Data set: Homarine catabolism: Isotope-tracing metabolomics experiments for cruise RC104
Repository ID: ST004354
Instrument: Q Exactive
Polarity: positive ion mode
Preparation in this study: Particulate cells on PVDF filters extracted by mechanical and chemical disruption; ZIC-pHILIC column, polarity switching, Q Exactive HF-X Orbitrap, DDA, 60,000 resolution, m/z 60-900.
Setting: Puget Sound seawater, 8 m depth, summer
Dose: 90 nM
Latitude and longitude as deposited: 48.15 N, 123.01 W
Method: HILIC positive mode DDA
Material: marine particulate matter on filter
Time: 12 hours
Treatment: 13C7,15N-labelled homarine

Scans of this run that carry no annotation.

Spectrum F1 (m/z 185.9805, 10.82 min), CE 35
m/e | RA %
:-: | :-:
53.0216 | 3
62.9486 | 6
98.0968 | 6
121.9852 | 36
138.9994 | 4
139.9957 | 100
145.0012 | 12
163.0120 | 18
163.0187 | 5
170.1175 | 4

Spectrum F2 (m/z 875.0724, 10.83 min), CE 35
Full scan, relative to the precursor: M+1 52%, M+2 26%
m/e | RA %
:-: | :-:
88.0641 | 23
177.0438 | 40
179.0405 | 38
216.9923 | 100
272.1665 | 17
283.0497 | 18
285.0471 | 39
287.0442 | 29
301.9879 | 38
306.9243 | 17
338.0494 | 34
340.0467 | 51
342.0447 | 23
393.0487 | 19

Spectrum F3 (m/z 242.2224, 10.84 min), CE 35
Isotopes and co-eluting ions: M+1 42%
m/e | RA %
:-: | :-:
154.0695 | 12
170.9757 | 16
172.1164 | 13
172.9724 | 14
177.9784 | 16
180.0328 | 32
180.1748 | 37
195.9712 | 17
195.9892 | 37
196.0129 | 14
218.9870 | 13
219.0284 | 23
226.1800 | 30
242.2226 | 100

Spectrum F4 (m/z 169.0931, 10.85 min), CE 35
m/e | RA %
:-: | :-:
75.0762 | 3
89.0424 | 3
104.0742 | 100
122.0846 | 68
124.0065 | 12
136.0507 | 2
151.0827 | 38
169.0932 | 43

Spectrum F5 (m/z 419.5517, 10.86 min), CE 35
m/e | RA %
:-: | :-:
54.9787 | 13
59.9765 | 13
63.9995 | 11
87.0193 | 15
122.0738 | 12
148.8808 | 12
152.0574 | 12
207.1270 | 14
215.1129 | 100
215.1261 | 52
251.0471 | 21
301.9862 | 56
340.0468 | 17
385.2768 | 14

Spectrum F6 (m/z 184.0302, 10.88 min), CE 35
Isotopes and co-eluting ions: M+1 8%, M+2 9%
m/e | RA %
:-: | :-:
60.9513 | 5
101.9775 | 4
119.9879 | 53
137.9983 | 100
143.0038 | 12
161.0143 | 21
184.0301 | 2

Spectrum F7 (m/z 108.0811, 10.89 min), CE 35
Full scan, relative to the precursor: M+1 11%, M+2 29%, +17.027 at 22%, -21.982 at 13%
m/e | RA %
:-: | :-:
94.9413 | 1
108.0812 | 100

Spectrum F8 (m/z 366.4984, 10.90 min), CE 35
m/e | RA %
:-: | :-:
59.9791 | 15
60.0924 | 14
149.0341 | 15
207.1642 | 14
301.9867 | 100

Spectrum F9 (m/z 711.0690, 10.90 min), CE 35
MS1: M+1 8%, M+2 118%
m/e | RA %
:-: | :-:
71.0378 | 16
88.0642 | 42
90.0611 | 9
177.0435 | 100
179.0405 | 73
181.0372 | 9
218.9156 | 10
232.0434 | 7
283.0498 | 52
285.0469 | 68
287.0439 | 18
336.0530 | 41
338.0499 | 87
340.0472 | 34

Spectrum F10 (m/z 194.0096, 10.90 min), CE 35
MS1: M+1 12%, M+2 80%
m/e | RA %
:-: | :-:
58.0659 | 14
71.0736 | 9
72.0815 | 100
84.0988 | 6
100.0245 | 6
123.0111 | 32
135.0441 | 68
147.0804 | 10
149.0594 | 6
158.9764 | 6

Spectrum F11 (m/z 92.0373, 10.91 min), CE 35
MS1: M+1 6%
m/e | RA %
:-: | :-:
52.0190 | 100
65.0267 | 16
79.8709 | 8
92.0376 | 8

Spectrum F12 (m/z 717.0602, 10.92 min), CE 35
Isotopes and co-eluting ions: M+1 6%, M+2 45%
m/e | RA %
:-: | :-:
71.0378 | 16
73.0348 | 9
88.0641 | 41
90.0611 | 30
177.0434 | 35
179.0405 | 100
181.0376 | 53
285.0467 | 50
287.0439 | 77
289.0411 | 35
338.0500 | 26
340.0473 | 73
342.0441 | 73
344.0412 | 16

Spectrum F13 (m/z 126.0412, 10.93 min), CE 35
m/e | RA %
:-: | :-:
69.0421 | 14
101.0257 | 41
102.0222 | 35
103.0258 | 39
108.0117 | 100
119.0361 | 22
120.0327 | 29
121.0152 | 48
121.0362 | 24

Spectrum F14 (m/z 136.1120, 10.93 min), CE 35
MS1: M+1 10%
m/e | RA %
:-: | :-:
121.0888 | 2
136.1122 | 100

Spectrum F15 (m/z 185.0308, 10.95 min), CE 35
m/e | RA %
:-: | :-:
53.0356 | 4
60.0315 | 4
61.9519 | 7
92.1234 | 5
95.0496 | 12
111.0807 | 4
119.9878 | 27
120.9882 | 49
134.9635 | 4
137.9983 | 66
138.9987 | 100
144.0048 | 6
161.0139 | 14
162.0158 | 20

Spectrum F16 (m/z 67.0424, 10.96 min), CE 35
m/e | RA %
:-: | :-:
54.4803 | 100
64.4263 | 79

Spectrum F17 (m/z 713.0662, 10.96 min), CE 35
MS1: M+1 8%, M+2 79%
m/e | RA %
:-: | :-:
71.0377 | 18
88.0641 | 43
90.0611 | 16
177.0434 | 95
179.0405 | 100
181.0375 | 19
218.2688 | 9
283.0497 | 32
285.0468 | 87
287.0439 | 47
336.0528 | 26
338.0499 | 75
340.0468 | 62
342.0442 | 13

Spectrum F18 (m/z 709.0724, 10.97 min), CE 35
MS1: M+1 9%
m/e | RA %
:-: | :-:
71.0378 | 14
88.0642 | 37
90.0611 | 4
105.0904 | 3
177.0435 | 100
179.0405 | 30
230.0464 | 5
232.0440 | 3
283.0497 | 79
285.0467 | 43
336.0530 | 72
338.0500 | 65
389.0566 | 3
544.7116 | 2

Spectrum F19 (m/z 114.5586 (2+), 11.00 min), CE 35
m/e | RA %
:-: | :-:
55.0550 | 8
59.0611 | 7
69.0705 | 13
70.0657 | 13
72.0815 | 100
74.0086 | 6
79.0547 | 9
96.0812 | 16
97.0652 | 6
98.0968 | 13
181.5284 | 5
217.9663 | 5
219.1864 | 12
219.1988 | 10

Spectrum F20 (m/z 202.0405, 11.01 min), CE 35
m/e | RA %
:-: | :-:
77.0208 | 8
78.9245 | 37
124.9194 | 9
137.9983 | 24
154.9627 | 8
155.9630 | 20
155.9714 | 30
156.0088 | 100
159.0259 | 10
173.9734 | 30
178.9787 | 23
178.9975 | 9
179.0244 | 17
196.9899 | 27

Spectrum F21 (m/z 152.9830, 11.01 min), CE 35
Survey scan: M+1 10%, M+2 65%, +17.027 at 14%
m/e | RA %
:-: | :-:
58.0895 | 67
109.1015 | 78
125.0708 | 100
135.0553 | 64
135.0804 | 75

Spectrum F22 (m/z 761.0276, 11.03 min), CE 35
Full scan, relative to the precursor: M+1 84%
m/e | RA %
:-: | :-:
121.9523 | 50
219.9602 | 50
229.8681 | 57
233.9058 | 66
236.9861 | 64
283.9495 | 54
301.9796 | 100
301.9982 | 100

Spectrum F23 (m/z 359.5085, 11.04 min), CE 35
m/e | RA %
:-: | :-:
66.8988 | 74
68.0460 | 83
256.2581 | 87
278.0545 | 88
301.3681 | 100

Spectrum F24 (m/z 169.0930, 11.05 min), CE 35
m/e | RA %
:-: | :-:
75.0763 | 3
89.0423 | 3
104.0742 | 100
122.0846 | 64
124.0063 | 5
151.0826 | 37
169.0932 | 43

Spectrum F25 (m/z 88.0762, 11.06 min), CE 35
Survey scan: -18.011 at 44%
m/e | RA %
:-: | :-:
68.0077 | 3
70.0658 | 64
71.0499 | 5
88.0763 | 100

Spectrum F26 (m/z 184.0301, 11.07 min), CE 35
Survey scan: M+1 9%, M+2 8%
m/e | RA %
:-: | :-:
60.9512 | 5
101.9775 | 5
119.9879 | 58
137.9982 | 100
143.0037 | 11
161.0142 | 22
184.0302 | 2

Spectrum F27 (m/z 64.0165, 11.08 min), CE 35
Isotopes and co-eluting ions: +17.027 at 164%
m/e | RA %
:-: | :-:
50.5526 | 100

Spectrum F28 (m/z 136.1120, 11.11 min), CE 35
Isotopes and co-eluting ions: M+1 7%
m/e | RA %
:-: | :-:
121.0889 | 2
136.1121 | 100

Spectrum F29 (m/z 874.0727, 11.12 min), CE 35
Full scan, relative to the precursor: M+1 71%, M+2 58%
m/e | RA %
:-: | :-:
83.9896 | 27
83.9953 | 19
106.0828 | 23
179.0400 | 52
199.7988 | 21
218.9867 | 100
285.0471 | 46
287.0447 | 26
338.0500 | 52
340.0472 | 30
669.1822 | 25

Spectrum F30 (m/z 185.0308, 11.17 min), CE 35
m/e | RA %
:-: | :-:
55.0560 | 4
60.9514 | 5
61.9519 | 8
74.9315 | 4
118.9950 | 3
119.9879 | 32
120.9881 | 49
137.9983 | 61
138.9987 | 100
143.0036 | 7
144.0048 | 11
157.0045 | 6
161.0144 | 12
162.0151 | 23

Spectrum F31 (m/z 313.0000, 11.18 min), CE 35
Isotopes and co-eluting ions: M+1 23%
m/e | RA %
:-: | :-:
91.0548 | 100
106.1389 | 12
124.9025 | 12
149.0235 | 21
188.9417 | 19
190.9392 | 22
193.1337 | 18
195.9452 | 13
211.9576 | 23
213.9546 | 34
226.8014 | 13
266.8282 | 13
284.8704 | 20
308.0573 | 24

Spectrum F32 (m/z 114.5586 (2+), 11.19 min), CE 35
m/e | RA %
:-: | :-:
55.0550 | 9
69.0706 | 7
72.0815 | 100
73.5223 | 6
73.5472 | 5
79.0548 | 11
85.0766 | 5
96.0812 | 10
97.0764 | 5
98.0969 | 10
125.1916 | 5
204.4549 | 5
216.2713 | 10
216.2837 | 32

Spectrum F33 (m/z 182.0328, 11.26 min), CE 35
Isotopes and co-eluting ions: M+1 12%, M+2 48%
m/e | RA %
:-: | :-:
58.9541 | 8
99.9710 | 6
99.9803 | 13
117.9907 | 75
136.0010 | 100
141.0064 | 11
153.0095 | 2
154.0103 | 9
159.0169 | 20
177.0263 | 5

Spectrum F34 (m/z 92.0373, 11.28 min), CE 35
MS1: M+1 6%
m/e | RA %
:-: | :-:
52.0190 | 100
65.0267 | 12
81.8693 | 8
92.0374 | 19

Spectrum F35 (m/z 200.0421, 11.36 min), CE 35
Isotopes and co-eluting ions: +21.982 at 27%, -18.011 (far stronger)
m/e | RA %
:-: | :-:
76.9285 | 67
132.9660 | 21
135.9652 | 29
135.9998 | 68
150.9765 | 29
152.9739 | 24
153.9657 | 45
154.0106 | 87
159.0157 | 66
171.9764 | 42
176.9819 | 32
177.0264 | 100
185.0921 | 34
194.9871 | 58

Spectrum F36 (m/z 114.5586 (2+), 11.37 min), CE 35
m/e | RA %
:-: | :-:
55.0550 | 13
69.0707 | 11
70.0658 | 7
72.0815 | 100
79.0548 | 14
85.0765 | 11
96.0814 | 11
97.0652 | 9
97.0848 | 9
98.0968 | 19
132.9661 | 15
150.9766 | 30
168.9872 | 8
214.2249 | 56

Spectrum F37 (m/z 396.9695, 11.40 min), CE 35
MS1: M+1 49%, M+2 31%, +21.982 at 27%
m/e | RA %
:-: | :-:
65.0913 | 26
113.0998 | 31
183.7867 | 30
192.9895 | 69
206.8002 | 30
210.9997 | 68
216.0056 | 100
226.8293 | 43
234.0158 | 49
239.0210 | 50
271.1580 | 31
392.4657 | 29

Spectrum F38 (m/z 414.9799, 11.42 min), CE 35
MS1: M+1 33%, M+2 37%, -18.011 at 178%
m/e | RA %
:-: | :-:
119.0857 | 92
138.9538 | 29
171.1286 | 26
185.1482 | 25
216.0053 | 38
251.9808 | 75
274.9983 | 28
301.9771 | 100
301.9986 | 70
313.1534 | 23
339.1880 | 30

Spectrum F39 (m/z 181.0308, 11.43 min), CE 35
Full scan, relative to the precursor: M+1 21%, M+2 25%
m/e | RA %
:-: | :-:
116.9885 | 6
117.0548 | 8
134.9989 | 91
153.0094 | 100
158.0148 | 33
176.0254 | 50
181.0307 | 2

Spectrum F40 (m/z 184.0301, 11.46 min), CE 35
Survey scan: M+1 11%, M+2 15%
m/e | RA %
:-: | :-:
86.0970 | 14
119.0191 | 10
119.9879 | 45
125.0001 | 10
136.9965 | 8
137.9980 | 100
143.0037 | 10
143.0188 | 12
155.0068 | 10
156.0078 | 31
161.0140 | 27
161.0295 | 16
161.0404 | 6
179.0238 | 17

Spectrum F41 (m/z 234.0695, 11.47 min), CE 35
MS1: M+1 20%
m/e | RA %
:-: | :-:
57.0706 | 8
82.9464 | 7
140.0657 | 6
168.9863 | 7
178.1226 | 23
188.0377 | 73
192.9534 | 30
193.0432 | 14
210.9645 | 100
211.0535 | 71
218.1530 | 9
228.9533 | 14
228.9760 | 6

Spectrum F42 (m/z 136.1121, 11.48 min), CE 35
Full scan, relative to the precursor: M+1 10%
m/e | RA %
:-: | :-:
121.0889 | 2
136.1121 | 100

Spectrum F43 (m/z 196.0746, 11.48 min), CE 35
m/e | RA %
:-: | :-:
72.0815 | 4
102.0224 | 4
124.0636 | 3
132.0327 | 11
132.9661 | 5
140.0821 | 3
150.0429 | 4
150.9763 | 11
154.9481 | 18
172.9584 | 100
173.0590 | 7
190.9563 | 7
190.9690 | 16
191.0697 | 6

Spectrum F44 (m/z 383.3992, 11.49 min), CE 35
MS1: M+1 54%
m/e | RA %
:-: | :-:
64.9986 | 30
79.1041 | 30
84.9653 | 29
97.1363 | 29
118.9439 | 25
194.0480 | 27
226.8268 | 29
248.9469 | 52
266.9577 | 100
267.9590 | 33
290.9248 | 72
308.9349 | 53
319.7286 | 30

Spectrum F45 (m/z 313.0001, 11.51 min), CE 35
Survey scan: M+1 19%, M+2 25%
m/e | RA %
:-: | :-:
91.0548 | 94
134.9990 | 42
149.0232 | 28
153.0097 | 29
153.8658 | 12
158.0154 | 53
176.0257 | 77
181.0309 | 25
199.0413 | 40
215.7997 | 100
286.9057 | 20
289.9263 | 14
301.9815 | 36
307.9378 | 22

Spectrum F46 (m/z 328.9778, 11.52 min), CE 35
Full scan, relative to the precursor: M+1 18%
m/e | RA %
:-: | :-:
130.0067 | 75
190.1309 | 67
192.9893 | 63
198.8893 | 64
244.0209 | 88
247.1561 | 80
276.9448 | 100
293.2586 | 89
302.9265 | 85

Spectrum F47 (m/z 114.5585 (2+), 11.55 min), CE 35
m/e | RA %
:-: | :-:
55.0550 | 7
69.0705 | 10
72.0815 | 100
79.0548 | 10
85.0765 | 9
86.0605 | 4
86.0844 | 4
96.0812 | 6
97.0653 | 5
98.0968 | 14
132.9659 | 9
150.9765 | 25
168.9873 | 7
217.7760 | 19

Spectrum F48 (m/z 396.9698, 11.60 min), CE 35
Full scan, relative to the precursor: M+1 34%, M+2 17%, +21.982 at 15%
m/e | RA %
:-: | :-:
77.0265 | 11
163.1528 | 11
192.9895 | 35
211.0000 | 15
214.0208 | 33
214.0339 | 100
216.0057 | 22
234.0156 | 22
256.8185 | 9
274.9590 | 10
301.9775 | 22
301.9982 | 14
344.0990 | 10
359.0318 | 10

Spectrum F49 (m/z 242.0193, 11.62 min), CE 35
m/e | RA %
:-: | :-:
151.9775 | 8
172.1162 | 8
194.9866 | 24
195.9614 | 10
195.9877 | 100
210.9648 | 9
212.9973 | 26
213.9769 | 22
213.9982 | 100
218.9661 | 34
219.0035 | 56
236.9928 | 12
237.0141 | 40
242.0198 | 9

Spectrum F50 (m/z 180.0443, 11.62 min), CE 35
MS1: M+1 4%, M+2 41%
m/e | RA %
:-: | :-:
116.9885 | 6
134.9989 | 95
153.0094 | 100
158.0148 | 34
176.0254 | 54

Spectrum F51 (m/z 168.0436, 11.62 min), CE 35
m/e | RA %
:-: | :-:
84.0119 | 7
102.0223 | 87
120.0327 | 72
121.9937 | 10
122.0119 | 31
125.0380 | 8
140.0039 | 13
140.0223 | 17
143.0485 | 10
145.0094 | 31
145.0277 | 100
163.0199 | 32
163.0381 | 33
168.0436 | 17

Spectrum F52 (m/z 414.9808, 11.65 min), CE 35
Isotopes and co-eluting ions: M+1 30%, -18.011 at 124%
m/e | RA %
:-: | :-:
106.0106 | 7
119.0858 | 35
161.2064 | 8
214.1113 | 100
251.9808 | 30
272.7078 | 12
274.9966 | 8
301.9873 | 41

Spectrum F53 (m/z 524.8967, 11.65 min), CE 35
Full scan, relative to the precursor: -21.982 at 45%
m/e | RA %
:-: | :-:
72.0894 | 65
132.1574 | 64
137.1681 | 52
138.9985 | 55
140.9383 | 62
187.2051 | 51
202.9097 | 55
273.9624 | 100

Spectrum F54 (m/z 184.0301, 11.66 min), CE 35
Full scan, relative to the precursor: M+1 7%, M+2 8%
m/e | RA %
:-: | :-:
117.0512 | 4
119.9879 | 45
136.0454 | 4
136.9964 | 13
137.9980 | 100
143.0037 | 10
155.0070 | 15
156.0078 | 40
161.0140 | 29
161.0294 | 5
161.0405 | 9
178.0233 | 6
179.0239 | 20
184.0302 | 6

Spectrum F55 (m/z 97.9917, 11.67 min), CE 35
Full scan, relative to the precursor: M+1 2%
m/e | RA %
:-: | :-:
56.9656 | 100

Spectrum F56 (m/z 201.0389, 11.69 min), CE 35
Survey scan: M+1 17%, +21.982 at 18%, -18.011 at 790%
m/e | RA %
:-: | :-:
128.1435 | 13
136.9587 | 32
136.9963 | 56
154.9621 | 50
154.9693 | 76
155.0067 | 60
160.0121 | 58
172.9723 | 57
177.9780 | 29
177.9857 | 17
178.0020 | 16
178.0226 | 100
195.9883 | 73
196.0121 | 42

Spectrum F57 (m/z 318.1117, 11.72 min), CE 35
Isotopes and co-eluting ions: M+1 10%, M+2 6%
m/e | RA %
:-: | :-:
219.0171 | 10
230.0334 | 14
248.0435 | 41
254.0330 | 23
268.0491 | 7
270.0641 | 18
272.0432 | 13
272.0796 | 18
286.0593 | 7
288.0742 | 14
290.0904 | 65
295.0959 | 60
313.1063 | 100
318.1116 | 19

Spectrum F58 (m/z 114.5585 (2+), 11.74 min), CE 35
m/e | RA %
:-: | :-:
55.0551 | 10
58.0659 | 6
69.0705 | 17
70.0657 | 6
71.0862 | 5
72.0815 | 100
79.0547 | 13
85.0765 | 9
96.0812 | 5
98.0969 | 21
132.9661 | 13
150.9766 | 26
168.9873 | 11
215.7992 | 35

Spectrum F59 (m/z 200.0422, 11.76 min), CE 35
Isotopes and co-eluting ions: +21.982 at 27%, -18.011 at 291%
m/e | RA %
:-: | :-:
76.9285 | 24
83.9823 | 12
135.9650 | 12
135.9999 | 43
150.9763 | 34
152.9739 | 28
153.9755 | 13
154.0106 | 64
159.0159 | 57
171.9761 | 29
176.9811 | 21
177.0264 | 84
194.9862 | 100
200.0424 | 16

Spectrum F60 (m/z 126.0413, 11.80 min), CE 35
m/e | RA %
:-: | :-:
85.0516 | 13
100.0248 | 10
101.0255 | 58
102.0223 | 100
103.0257 | 63
108.0116 | 9
119.0360 | 36
120.0146 | 12
120.0328 | 76
121.0151 | 45
121.0298 | 8
121.0316 | 9
121.0360 | 59
126.0419 | 11

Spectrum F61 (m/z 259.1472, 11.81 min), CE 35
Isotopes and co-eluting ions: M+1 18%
m/e | RA %
:-: | :-:
83.9081 | 4
184.0847 | 5
209.9677 | 4
212.9761 | 100
217.1586 | 5
228.2861 | 4
230.9863 | 5
235.9919 | 80

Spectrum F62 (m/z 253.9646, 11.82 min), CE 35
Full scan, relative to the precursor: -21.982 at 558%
m/e | RA %
:-: | :-:
59.9456 | 5
72.0695 | 4
88.9538 | 6
114.9200 | 5
123.1043 | 4
162.1309 | 5
176.0259 | 6
212.9383 | 81
220.2152 | 12
220.2276 | 9
230.9485 | 100
248.9467 | 71
249.0414 | 5
253.9642 | 20

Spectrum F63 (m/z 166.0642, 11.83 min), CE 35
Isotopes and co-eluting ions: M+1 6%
m/e | RA %
:-: | :-:
82.0144 | 17
84.0119 | 9
100.0248 | 80
102.0223 | 67
118.0351 | 48
120.0144 | 29
120.0327 | 49
125.0198 | 5
125.0381 | 7
138.0248 | 10
138.0429 | 5
143.0302 | 100
161.0407 | 31
161.0586 | 5

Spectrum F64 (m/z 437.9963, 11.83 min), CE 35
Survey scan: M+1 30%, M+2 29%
m/e | RA %
:-: | :-:
65.0252 | 13
78.1079 | 14
79.0849 | 13
177.8151 | 13
270.8362 | 15
274.9592 | 100
398.1844 | 14

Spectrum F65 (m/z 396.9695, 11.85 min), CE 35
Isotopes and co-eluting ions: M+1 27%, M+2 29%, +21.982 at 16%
m/e | RA %
:-: | :-:
65.0513 | 17
172.1217 | 17
191.2457 | 18
192.9894 | 60
202.1394 | 19
202.8217 | 19
211.0001 | 32
216.0055 | 55
218.0092 | 100
234.0152 | 26
301.9804 | 36
361.8389 | 19
370.8988 | 29
380.1665 | 24

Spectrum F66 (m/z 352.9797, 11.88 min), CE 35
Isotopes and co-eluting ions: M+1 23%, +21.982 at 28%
m/e | RA %
:-: | :-:
76.8801 | 9
88.0500 | 9
192.9896 | 100
195.1077 | 11
211.0002 | 68
216.0052 | 68
217.1333 | 10
234.0155 | 64
239.0214 | 29
299.7577 | 11
315.6649 | 10
326.8863 | 24
330.8816 | 11
332.2104 | 11

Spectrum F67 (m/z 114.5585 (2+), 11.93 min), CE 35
m/e | RA %
:-: | :-:
55.0550 | 7
58.0659 | 8
69.0706 | 12
70.0659 | 8
72.0815 | 100
79.0549 | 15
85.0765 | 9
96.0812 | 13
98.0969 | 13
132.9659 | 17
150.9763 | 34
168.9868 | 9
215.3986 | 28
215.4114 | 14

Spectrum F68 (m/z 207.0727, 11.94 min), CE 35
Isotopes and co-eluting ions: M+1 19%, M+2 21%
m/e | RA %
:-: | :-:
90.9275 | 17
100.0248 | 37
118.0354 | 24
143.0303 | 100
161.0405 | 30
184.0428 | 17
198.9711 | 37

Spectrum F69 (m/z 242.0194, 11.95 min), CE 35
m/e | RA %
:-: | :-:
172.1159 | 7
184.0731 | 8
194.9870 | 18
195.9615 | 11
195.9878 | 100
212.9976 | 19
213.9766 | 10
213.9983 | 90
218.0030 | 7
218.9664 | 41
219.0037 | 50
236.9931 | 7
237.0144 | 38
242.0203 | 8

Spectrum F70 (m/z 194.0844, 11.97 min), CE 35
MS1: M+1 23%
m/e | RA %
:-: | :-:
58.0659 | 12
71.0736 | 5
72.0815 | 56
76.9119 | 2
100.0247 | 3
118.0349 | 2
123.0112 | 18
135.0441 | 38
141.0217 | 4
147.0804 | 7
149.0598 | 4
171.0617 | 2
189.0721 | 2
194.0846 | 100

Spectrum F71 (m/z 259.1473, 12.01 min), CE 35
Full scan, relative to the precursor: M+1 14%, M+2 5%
m/e | RA %
:-: | :-:
65.8979 | 4
110.9216 | 4
159.0759 | 4
185.9955 | 4
194.9504 | 7
194.9666 | 5
209.9678 | 11
212.9615 | 13
212.9761 | 100
217.1594 | 7
230.9867 | 5
235.9920 | 82

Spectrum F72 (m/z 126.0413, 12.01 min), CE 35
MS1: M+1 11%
m/e | RA %
:-: | :-:
64.9587 | 8
77.0490 | 8
85.0515 | 10
101.0254 | 46
102.0223 | 100
103.0255 | 63
118.0349 | 9
119.0359 | 31
120.0142 | 10
120.0328 | 55
121.0153 | 44
121.0358 | 48
126.0415 | 12

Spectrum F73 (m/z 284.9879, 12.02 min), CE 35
m/e | RA %
:-: | :-:
57.9431 | 79
65.0442 | 87
90.9678 | 86
128.9538 | 82
150.9767 | 91
164.7926 | 84
173.9924 | 100
183.0671 | 81
227.1606 | 95
272.2057 | 95

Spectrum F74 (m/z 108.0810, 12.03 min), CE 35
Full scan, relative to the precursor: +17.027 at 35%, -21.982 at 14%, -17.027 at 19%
m/e | RA %
:-: | :-:
63.9134 | 2
65.9575 | 2
108.0811 | 100

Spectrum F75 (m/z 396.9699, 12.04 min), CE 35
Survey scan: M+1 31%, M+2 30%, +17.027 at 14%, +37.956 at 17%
m/e | RA %
:-: | :-:
51.9866 | 27
59.0362 | 30
67.9185 | 31
181.8801 | 28
188.2339 | 27
192.9896 | 55
211.0004 | 72
215.8978 | 29
216.0056 | 90
234.0156 | 58
301.9742 | 59
301.9956 | 100
329.9088 | 43
370.8974 | 60

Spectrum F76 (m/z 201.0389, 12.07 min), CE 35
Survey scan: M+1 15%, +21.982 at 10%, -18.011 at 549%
m/e | RA %
:-: | :-:
136.9588 | 37
136.9963 | 73
153.0088 | 16
154.9623 | 37
154.9694 | 84
155.0070 | 80
160.0124 | 74
172.9725 | 52
172.9801 | 17
172.9962 | 22
176.0255 | 16
177.9782 | 36
178.0228 | 100
195.9885 | 48

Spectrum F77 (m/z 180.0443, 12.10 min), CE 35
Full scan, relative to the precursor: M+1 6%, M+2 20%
m/e | RA %
:-: | :-:
116.9885 | 6
134.9989 | 91
153.0094 | 100
158.0149 | 34
176.0254 | 49

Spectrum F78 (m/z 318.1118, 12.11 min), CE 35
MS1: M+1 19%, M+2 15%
m/e | RA %
:-: | :-:
201.0068 | 7
219.0168 | 10
230.0330 | 13
248.0438 | 44
254.0328 | 22
268.0490 | 10
270.0645 | 21
272.0437 | 16
272.0798 | 19
288.0747 | 16
290.0905 | 73
295.0959 | 76
313.1065 | 100
318.1119 | 18

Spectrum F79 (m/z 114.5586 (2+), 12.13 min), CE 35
m/e | RA %
:-: | :-:
55.0550 | 8
69.0706 | 13
70.0659 | 6
72.0815 | 100
79.0549 | 12
85.0767 | 7
96.0812 | 11
97.0845 | 6
98.0971 | 17
106.2241 | 5
132.9660 | 11
150.9766 | 32
168.9874 | 10
215.4079 | 33

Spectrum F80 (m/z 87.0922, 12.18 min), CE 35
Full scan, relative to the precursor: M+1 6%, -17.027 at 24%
m/e | RA %
:-: | :-:
53.0393 | 3
58.0570 | 3
58.0658 | 2
59.0539 | 4
70.0658 | 100
87.0922 | 32

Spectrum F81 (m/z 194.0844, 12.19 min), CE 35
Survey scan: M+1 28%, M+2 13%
m/e | RA %
:-: | :-:
58.0659 | 11
59.0499 | 2
70.0659 | 2
71.0736 | 5
72.0815 | 67
123.0111 | 20
135.0442 | 40
136.8751 | 2
141.0216 | 4
147.0805 | 7
149.0600 | 4
166.0565 | 2
171.0614 | 3
194.0846 | 100

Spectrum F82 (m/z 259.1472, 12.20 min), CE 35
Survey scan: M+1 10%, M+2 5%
m/e | RA %
:-: | :-:
63.0270 | 9
78.8879 | 7
121.1007 | 7
151.0061 | 19
209.9678 | 11
212.9639 | 14
212.9762 | 96
217.1586 | 12
222.2745 | 9
231.1741 | 10
235.9923 | 100
237.2934 | 8
244.1054 | 11

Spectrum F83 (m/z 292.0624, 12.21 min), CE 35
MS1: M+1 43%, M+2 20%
m/e | RA %
:-: | :-:
200.0253 | 5
202.0412 | 4
218.0359 | 3
219.0199 | 2
228.0204 | 13
246.0309 | 78
264.0414 | 100
268.0135 | 2
269.0133 | 23
269.0467 | 39
287.0574 | 43
288.0594 | 2
292.0624 | 5

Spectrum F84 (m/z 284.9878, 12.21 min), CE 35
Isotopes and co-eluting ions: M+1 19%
m/e | RA %
:-: | :-:
66.9112 | 56
68.0119 | 69
138.0922 | 60
167.0470 | 58
173.9931 | 74
223.2748 | 67
226.8366 | 69
243.0397 | 55
260.8062 | 60
262.0085 | 100

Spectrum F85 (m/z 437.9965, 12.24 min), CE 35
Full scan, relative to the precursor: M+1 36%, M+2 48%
m/e | RA %
:-: | :-:
60.9584 | 26
108.0956 | 29
127.9659 | 28
190.0412 | 25
274.9598 | 50
363.0118 | 56
397.0427 | 81
415.0534 | 100

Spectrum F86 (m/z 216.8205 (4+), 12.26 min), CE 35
m/e | RA %
:-: | :-:
142.9962 | 56
143.9997 | 85
147.0452 | 46
155.0701 | 43
160.0231 | 48
161.0262 | 67
165.0559 | 100
170.0611 | 24
173.0809 | 37
188.0716 | 61
194.0540 | 49
212.0650 | 79
218.7190 | 42
235.0810 | 53

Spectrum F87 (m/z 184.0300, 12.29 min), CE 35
m/e | RA %
:-: | :-:
60.0816 | 10
86.0970 | 56
117.0512 | 12
118.0352 | 9
119.9879 | 36
125.0000 | 44
135.0615 | 8
136.9963 | 21
137.9979 | 100
155.0069 | 26
156.0078 | 59
161.0138 | 35
161.0407 | 14
179.0239 | 30

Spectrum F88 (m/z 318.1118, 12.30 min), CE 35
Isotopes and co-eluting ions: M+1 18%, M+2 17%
m/e | RA %
:-: | :-:
217.7979 | 14
230.0330 | 14
248.0437 | 53
254.0334 | 27
268.0488 | 9
270.0642 | 19
272.0441 | 17
272.0794 | 23
288.0746 | 16
290.0903 | 75
295.0959 | 81
300.0721 | 8
313.1064 | 100
318.1114 | 19

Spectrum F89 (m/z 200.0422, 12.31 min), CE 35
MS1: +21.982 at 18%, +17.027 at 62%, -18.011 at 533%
m/e | RA %
:-: | :-:
57.0799 | 16
76.9286 | 24
132.9660 | 27
134.9986 | 24
136.0000 | 49
139.8274 | 16
150.9762 | 35
152.9738 | 46
154.0104 | 82
159.0158 | 65
177.0263 | 100
194.9863 | 97

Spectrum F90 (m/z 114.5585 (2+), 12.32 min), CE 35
m/e | RA %
:-: | :-:
55.0550 | 7
69.0705 | 14
70.0658 | 10
71.0691 | 8
72.0815 | 100
79.0549 | 9
85.0766 | 11
96.0812 | 10
98.0968 | 12
132.9657 | 7
150.9764 | 27
168.9872 | 6
219.3240 | 8
219.3362 | 10

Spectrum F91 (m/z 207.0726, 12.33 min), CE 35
m/e | RA %
:-: | :-:
76.9070 | 10
100.0248 | 28
108.8602 | 11
113.9670 | 12
118.0351 | 23
141.1705 | 10
143.0302 | 100
161.0407 | 27
166.0468 | 16
170.8336 | 13
